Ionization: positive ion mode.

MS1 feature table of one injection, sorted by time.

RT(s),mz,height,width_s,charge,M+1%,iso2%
350,277.236,4.7e3,2,-,-,-
351,229.142,3.6e3,5,-,-,-
351,282.907,3.7e3,6,-,-,-
351,325.197,5.2e3,3,1,16,-
351,399.771,3.4e3,22,-,-,-
351,366.321,2.6e3,3,-,-,-
352,527.131,1.0e4,3,1,27,11
352,387.270,2.4e3,4,-,-,-
352,256.299,4.6e3,3,1,20,-
352,231.907,4.2e3,2,-,-,-
352,125.083,3.4e3,4,-,-,-
353,324.287,3.2e3,3,-,-,-
353,337.272,3.2e3,8,-,-,-
353,354.289,3.0e3,3,-,-,-
353,478.291,6.8e3,3,1,23,-
353,437.191,2.6e3,20,-,-,-
353,126.990,3.9e3,5,-,-,-
354,146.980,3.0e3,2,-,-,-
354,200.199,2.1e3,4,-,-,-
354,502.293,1.3e4,3,1,24,-
354,343.332,7.6e3,2,-,-,-
354,272.936,7.2e3,3,-,-,-
354,361.272,4.0e3,3,-,-,-
354,282.277,2.4e3,3,-,-,-
354,270.622,2.0e3,3,-,-,-
354,279.647,9.2e3,3,2,31,-
354,266.641,4.0e3,6,2,30,-
354,542.321,3.5e3,3,1,27,-
355,495.326,3.5e3,3,-,-,-
355,168.025,3.1e3,13,-,-,-
355,354.283,2.9e3,11,-,-,-
355,703.574,2.1e3,15,-,-,-
355,544.339,8.3e3,3,1,28,-
356,291.196,9.0e3,3,1,16,-
356,291.650,3.2e3,3,-,-,-
356,470.259,2.3e3,3,-,-,-
356,237.002,3.4e3,2,-,-,-
356,256.958,2.6e3,4,-,-,-
357,761.591,3.0e3,4,1,28,-
357,606.551,2.2e3,7,-,-,-
